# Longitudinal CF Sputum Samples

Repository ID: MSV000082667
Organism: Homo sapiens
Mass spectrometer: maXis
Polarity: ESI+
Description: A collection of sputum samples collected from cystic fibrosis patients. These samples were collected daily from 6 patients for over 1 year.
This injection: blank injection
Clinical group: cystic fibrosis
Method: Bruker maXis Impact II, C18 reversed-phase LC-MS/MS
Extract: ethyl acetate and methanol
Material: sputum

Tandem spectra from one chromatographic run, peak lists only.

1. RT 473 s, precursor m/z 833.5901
184.0741  1000; 185.0779  47; 207.9981  37; 361.2704  123; 387.2822  40; 474.3729  52; 577.5305  38; 649.5104  45; 651.5281  63; 652.6022  41; 653.5850  37; 773.5110  31; 774.5046  35; 776.5945  34

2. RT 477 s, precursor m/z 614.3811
126.0575  99; 138.0575  649; 144.0668  97; 168.0673  426; 186.0768  262; 204.0877  642; 264.2676  1000; 265.2725  108; 282.2722  99; 366.1388  180; 502.5022  255; 503.4980  96; 520.5072  680; 521.5111  249

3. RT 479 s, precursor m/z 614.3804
138.0569  1000; 144.0672  109; 168.0668  779; 186.0774  329; 204.0884  668; 264.2690  932; 265.2721  174; 282.2758  256; 366.1395  387; 490.4937  120; 502.4948  303; 503.4953  113; 520.5067  807; 521.5134  396

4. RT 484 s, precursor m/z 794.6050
184.0743  1000; 185.0769  72; 605.5479  118; 606.5527  167; 607.5552  46; 794.6028  60

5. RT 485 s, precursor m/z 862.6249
147.1155  82; 184.0734  492; 264.2648  129; 265.2517  114; 282.2747  89; 283.0239  77; 341.2961  74; 520.5052  119; 521.5300  74; 603.5338  1000; 604.5350  232; 605.5458  466; 606.5473  104; 860.5286  104

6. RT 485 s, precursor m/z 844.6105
184.0732  1000; 185.0787  67; 201.1140  55; 221.1628  64; 283.0173  70; 339.2721  52; 475.2004  52; 655.5585  64; 656.5706  68; 660.5987  72; 783.5322  113; 784.5284  63; 840.6357  70; 842.6005  110

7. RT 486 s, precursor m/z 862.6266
184.0745  812; 256.2718  95; 265.2529  97; 299.1095  97; 389.3079  104; 520.5159  164; 578.5117  127; 601.5143  156; 602.5149  127; 603.5328  1000; 604.5402  342; 605.5469  925; 606.5455  169; 616.4059  95

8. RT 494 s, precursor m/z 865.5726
109.1041  203; 146.9842  107; 184.0731  687; 185.0804  110; 490.5025  78; 520.5179  145; 601.5055  113; 603.5362  1000; 604.5377  509; 605.5486  1000; 606.5507  409; 607.5546  169; 809.5645  93; 862.6223  86

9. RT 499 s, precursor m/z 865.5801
125.1381  87; 184.0746  502; 241.0283  58; 264.2695  67; 340.3038  80; 491.4980  59; 520.5045  111; 603.5341  1000; 604.5378  464; 605.5501  557; 606.5464  200; 681.5817  78; 725.5510  67; 863.3452  56

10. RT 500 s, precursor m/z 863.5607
137.1340  156; 165.1800  81; 184.0720  559; 264.2655  227; 491.1968  82; 520.5072  80; 521.5037  92; 602.5278  96; 603.5369  1000; 604.5288  664; 605.5457  727; 606.5630  90; 744.5927  122; 745.5962  96

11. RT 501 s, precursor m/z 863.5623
184.0744  589; 185.0784  86; 187.1413  73; 226.1196  69; 245.2277  91; 264.2750  97; 520.5090  142; 601.5251  91; 603.5299  1000; 604.5312  589; 605.5509  342; 606.5545  118; 682.5889  70; 744.5870  79

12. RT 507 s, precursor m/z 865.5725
98.1042  98; 147.1273  88; 184.0740  970; 185.0766  215; 189.1710  87; 263.2662  88; 265.2554  118; 339.2885  104; 575.4487  95; 589.5485  89; 603.5323  947; 604.5352  488; 605.5496  1000; 606.5548  218

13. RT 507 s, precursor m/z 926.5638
186.1201  43; 201.1221  44; 355.2097  52; 627.8849  47; 639.4257  46; 741.5626  45; 811.5961  56; 897.5402  45; 910.5403  44; 922.0087  1000; 923.0125  722; 923.0981  111; 923.1639  54; 924.0183  204

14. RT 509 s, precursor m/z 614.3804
138.0576  1000; 139.0597  183; 168.0670  669; 186.0772  436; 204.0878  510; 256.2604  62; 264.2664  790; 265.2708  221; 366.1384  219; 502.4976  221; 503.4980  62; 504.5194  68; 520.5048  727; 521.5090  271

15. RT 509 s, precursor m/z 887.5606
81.0796  76; 93.0731  81; 184.0746  621; 267.2674  140; 283.0195  230; 341.3016  281; 361.2682  85; 627.5314  1000; 628.5342  536; 629.5499  637; 630.5556  251; 631.5564  185; 771.6067  162; 885.5517  170

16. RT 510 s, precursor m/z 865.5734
97.0684  89; 125.1289  91; 175.0921  101; 184.0734  1000; 207.9999  105; 503.4045  109; 504.3426  91; 603.5387  941; 604.5357  524; 605.5466  855; 606.5515  267; 682.5944  101; 745.5960  109; 862.6318  115

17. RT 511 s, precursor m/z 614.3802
126.0574  150; 138.0575  992; 139.0624  95; 168.0668  452; 186.0744  275; 204.0876  546; 264.2668  1000; 265.2736  284; 366.1386  208; 502.4931  155; 503.5109  114; 504.5075  88; 520.5085  545; 521.5110  249

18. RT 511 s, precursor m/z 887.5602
149.1394  60; 184.0734  587; 269.2248  167; 283.0133  184; 335.0853  73; 341.3021  385; 345.2849  55; 625.5104  109; 627.5311  1000; 628.5361  360; 629.5469  451; 630.5591  101; 631.5530  77; 884.7448  61

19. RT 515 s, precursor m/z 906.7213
184.0753  1000; 185.0777  122; 203.1782  58; 283.0162  199; 341.3063  115; 365.1644  63; 433.2780  53; 434.3206  64; 627.5309  342; 628.5345  263; 629.5378  112; 629.5643  152; 630.5438  90; 904.7069  71

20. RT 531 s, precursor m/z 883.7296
184.0746  1000; 185.0757  177; 203.1793  55; 283.0235  109; 341.3103  94; 603.5319  114; 605.5673  72; 606.5607  50; 627.5372  180; 627.5858  51; 879.7155  76; 880.7150  171; 881.7178  180; 883.7241  88

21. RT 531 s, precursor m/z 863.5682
86.0988  88; 184.0747  1000; 185.0767  124; 203.1940  62; 489.7473  62; 577.3651  62; 603.5314  420; 604.5460  190; 605.5477  331; 655.5804  63; 726.5519  77; 745.5801  88; 746.6064  71; 801.5440  81

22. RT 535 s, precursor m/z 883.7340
86.0996  33; 184.0739  1000; 185.0765  107; 283.0180  45; 604.5424  53; 627.5314  145; 628.5303  41; 770.6108  35; 880.7120  103; 881.7231  58; 883.7263  74

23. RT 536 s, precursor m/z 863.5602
137.1338  50; 180.1763  55; 184.0732  1000; 185.0770  73; 186.0777  51; 339.2864  84; 469.2662  56; 603.5319  492; 604.5400  136; 605.5459  109; 719.6390  71; 744.5937  68; 841.5356  55; 861.5992  57

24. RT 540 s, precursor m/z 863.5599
138.1463  64; 177.1253  86; 184.0750  1000; 203.1764  111; 263.2270  68; 276.1980  65; 341.3101  69; 387.2866  121; 603.5333  479; 604.5414  351; 605.5475  338; 745.5889  111; 860.6144  125; 860.7388  81

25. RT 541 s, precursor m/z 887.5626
184.0742  1000; 185.0772  211; 185.1085  91; 283.0132  125; 341.3066  119; 343.3157  101; 625.5206  82; 627.5312  386; 628.5413  499; 629.5414  218; 630.5461  232; 770.5829  93; 825.5412  79; 884.7518  85

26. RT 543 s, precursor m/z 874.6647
146.9847  32; 184.0751  1000; 184.1181  34; 185.0762  80; 760.5748  55; 815.5931  30; 816.5873  49; 817.5988  63; 871.6426  31; 872.6547  41; 874.6541  53

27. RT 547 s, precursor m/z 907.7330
125.0414  83; 184.0746  1000; 184.1285  53; 185.0826  83; 186.0765  79; 303.2386  48; 529.3599  52; 627.5280  64; 628.5466  55; 726.5566  52; 786.6090  68; 904.7134  83; 905.7063  144; 907.7411  121

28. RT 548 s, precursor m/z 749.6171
184.0742  1000; 185.0772  120; 361.2722  398; 362.2770  51; 385.2721  66; 390.2745  67; 392.2908  76; 605.5496  125; 606.5515  89; 611.5350  58; 745.5901  132; 746.5972  292; 747.6049  155; 749.6141  61

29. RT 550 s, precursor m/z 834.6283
146.9807  53; 184.0744  1000; 185.0785  54; 361.2701  180; 362.2784  73; 389.3023  44; 474.3652  44; 649.5118  49; 651.5401  93; 652.6053  45; 773.5103  39; 775.5232  55; 776.5784  57; 832.5937  35

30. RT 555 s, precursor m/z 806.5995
135.1195  47; 146.9839  128; 184.0748  1000; 185.0770  56; 361.2708  122; 389.3052  45; 446.3364  35; 603.5333  71; 625.5191  108; 626.5095  45; 749.5081  168; 750.5109  47

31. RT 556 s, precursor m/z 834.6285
184.0739  1000; 185.0780  143; 361.2736  185; 651.5281  42; 653.5437  35; 692.6136  33; 773.5015  49; 776.5959  37; 777.5953  37; 831.7169  35; 832.5743  71

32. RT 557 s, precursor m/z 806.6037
146.9832  112; 184.0742  1000; 185.0785  67; 337.2719  45; 361.2704  127; 362.2755  54; 363.2875  47; 389.3060  38; 446.3407  44; 603.5340  60; 625.5143  142; 749.5078  98; 750.5114  47; 751.5230  39

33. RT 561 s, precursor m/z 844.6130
107.0913  39; 162.1409  36; 184.0739  1000; 185.0788  40; 283.0258  37; 655.5692  82; 655.6121  38; 656.5570  41; 783.5217  43; 783.5623  46; 785.5461  142; 840.6343  33; 842.6066  66; 844.6174  120

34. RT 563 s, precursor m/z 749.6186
184.0744  1000; 185.0778  120; 186.0798  32; 361.2733  144; 385.2746  66; 605.5497  71; 606.5500  45; 746.5955  48

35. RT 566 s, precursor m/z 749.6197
184.0745  1000; 185.0773  107; 186.0773  44; 361.2731  140; 362.2780  34; 385.2729  41; 392.2924  31; 605.5506  84; 606.5526  46; 746.6004  60

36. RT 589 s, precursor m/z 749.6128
184.0741  1000; 185.0784  80; 186.0788  37; 361.2726  107; 385.2715  33; 605.5482  109; 606.5521  61; 611.5388  49

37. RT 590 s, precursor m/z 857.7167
184.0741  1000; 185.0765  119; 854.6923  46; 855.7130  38; 857.7114  39

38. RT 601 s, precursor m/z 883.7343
104.1087  36; 163.1218  38; 184.0751  1000; 185.0775  122; 305.9785  52; 368.3403  30; 628.5552  30; 879.7081  75; 880.7147  63; 881.7171  112; 883.7347  89

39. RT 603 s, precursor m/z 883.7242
117.0673  35; 184.0744  1000; 184.1818  49; 185.0784  38; 186.0766  83; 303.9825  31; 305.9746  78; 879.7043  79; 880.6028  38; 880.7137  109; 881.7227  69

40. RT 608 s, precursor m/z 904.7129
184.0750  1000; 185.0819  152; 237.1836  53; 426.0333  45; 786.5958  32; 787.6022  48; 902.7085  43; 904.7070  138

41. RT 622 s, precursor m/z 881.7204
184.0747  1000; 185.0770  101; 878.7018  102; 879.7033  48; 881.7165  43

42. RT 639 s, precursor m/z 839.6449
146.9825  171; 148.1191  48; 184.0741  1000; 223.1304  49; 338.2705  74; 553.2787  47; 652.6047  77; 776.5336  51; 777.5562  112; 779.5489  52; 783.5237  55; 835.6603  50; 836.6227  70; 837.6829  53

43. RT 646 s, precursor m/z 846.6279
184.0742  1000; 185.0763  92; 536.4088  38; 780.5488  81; 782.5630  66; 785.5464  100; 786.6295  67; 787.5920  38; 789.5662  58; 789.6274  39; 808.0033  82; 844.6125  134; 844.6729  58; 846.6348  106

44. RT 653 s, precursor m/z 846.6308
146.9852  64; 184.0748  1000; 185.0788  70; 785.5356  128; 786.5539  114; 786.6456  60; 787.5488  56; 788.5648  48; 789.5682  92; 791.5828  100; 808.0046  70; 842.6031  104; 844.6249  189; 846.6272  79

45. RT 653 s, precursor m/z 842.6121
184.0756  1000; 185.0790  196; 307.9940  78; 402.3010  68; 484.2643  64; 522.2522  66; 659.5135  88; 783.5295  171; 784.5234  97; 784.5728  137; 785.5388  79; 786.6022  80; 787.5392  109; 788.5986  69

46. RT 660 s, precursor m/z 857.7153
184.0747  1000; 184.1201  52; 185.0746  184; 545.4196  57; 673.5089  37; 720.5809  32; 853.7914  39; 854.6895  125; 855.7104  111; 857.7100  101

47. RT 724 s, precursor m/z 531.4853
123.0924  58; 133.1037  50; 187.1445  60; 195.1035  48; 221.1199  64; 255.1272  101; 263.1222  76; 267.1652  51; 283.2575  50; 317.2012  48; 455.2386  53; 482.4000  42; 531.4863  1000

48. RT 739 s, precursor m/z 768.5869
146.9834  39; 184.0742  1000; 185.0773  72; 563.5365  62; 709.5116  139; 710.5153  64; 768.5852  145

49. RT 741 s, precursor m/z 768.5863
146.9834  38; 184.0748  1000; 185.0772  57; 563.5389  46; 709.5128  128; 710.5127  69; 768.5864  139

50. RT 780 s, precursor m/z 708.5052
95.0877  69; 123.1195  76; 184.0757  1000; 185.0757  82; 342.2944  68; 463.1447  66; 495.2653  250; 496.2640  124; 551.3329  203; 552.3355  106; 608.4031  103; 663.4530  253; 664.4600  95; 706.5906  110

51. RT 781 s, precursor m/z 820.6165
146.9851  68; 184.0751  1000; 185.0776  82; 633.5182  54; 757.5044  75; 758.5195  65; 759.5253  126; 760.5128  54; 761.5489  168; 762.5416  90; 816.5851  58; 817.5990  51; 818.6003  95; 820.6158  207

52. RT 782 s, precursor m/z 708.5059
184.0724  1000; 185.0757  92; 186.0894  97; 341.2906  95; 495.2712  351; 496.2659  107; 551.3320  323; 552.3352  235; 565.5437  87; 607.3906  146; 608.3876  192; 663.4490  342; 706.5562  89; 708.5073  144

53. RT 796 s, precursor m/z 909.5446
184.0744  653; 185.0797  123; 283.0185  1000; 627.5360  169; 628.5323  274; 629.5433  337; 630.5441  107; 649.5167  203; 653.5468  69; 799.0266  62; 906.7284  147; 907.5264  128; 907.8840  63; 909.5391  660

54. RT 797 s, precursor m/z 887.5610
151.1456  108; 184.0757  902; 283.0161  778; 341.3061  245; 342.3057  140; 608.5483  92; 625.5254  278; 626.5131  135; 627.5298  1000; 628.5370  273; 629.5484  388; 630.5585  230; 885.5359  227; 887.5665  126

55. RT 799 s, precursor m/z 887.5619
163.1425  130; 184.0738  841; 203.1831  130; 267.2694  127; 283.0168  626; 341.3091  286; 605.5552  220; 625.5233  315; 627.5359  1000; 628.5325  302; 629.5506  415; 630.5607  206; 885.5416  374; 887.5662  207

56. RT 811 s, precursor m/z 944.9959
111.1166  264; 228.1758  233; 276.0081  235; 324.9749  224; 359.1647  563; 393.1371  255; 536.4596  244; 570.6785  228; 612.6183  248; 745.5135  239; 808.0226  248; 831.5757  237; 920.8619  270; 944.9933  1000

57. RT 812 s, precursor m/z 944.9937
230.8941  228; 240.2397  185; 359.1715  215; 361.1834  409; 371.1385  267; 603.5295  209; 605.5323  189; 757.8985  183; 786.0366  295; 789.6546  181; 795.9635  290; 801.4635  215; 859.7523  239; 944.9919  1000

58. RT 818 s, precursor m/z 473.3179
149.0016  179; 193.0221  90; 196.0424  94; 200.0615  579; 201.0682  127; 202.0579  488; 219.0686  93; 250.2926  95; 267.1187  237; 333.2420  88; 341.9836  92; 367.3743  104; 439.9140  108; 473.3156  1000

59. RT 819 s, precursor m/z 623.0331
173.1199  173; 199.0186  173; 208.9635  189; 212.9017  197; 331.9553  219; 349.9700  201; 366.9320  179; 455.9774  447; 477.9957  557; 484.9005  201; 540.0032  668; 545.4376  181; 558.0262  296; 623.0291  1000

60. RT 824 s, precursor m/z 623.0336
375.9967  245; 411.2950  135; 421.7835  146; 453.3612  144; 474.0088  198; 476.0132  150; 477.9825  187; 504.7146  143; 514.2769  165; 514.3620  143; 515.9727  208; 540.0066  355; 558.0074  580; 623.0313  1000

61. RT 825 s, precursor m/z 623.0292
226.9396  320; 310.9098  320; 396.2113  305; 455.9922  498; 464.3317  360; 475.9880  331; 477.9791  316; 478.2132  313; 491.3527  324; 540.0228  1000; 542.9389  364; 558.0111  571; 601.9130  404; 623.0272  1000

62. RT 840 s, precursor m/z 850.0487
211.9893  60; 250.1515  50; 534.8392  56; 576.0591  50; 581.8364  57; 682.0314  51; 688.9125  110; 698.9080  123; 715.9521  50; 746.7495  61; 808.0010  1000; 808.9969  182; 810.0060  150; 850.0456  77
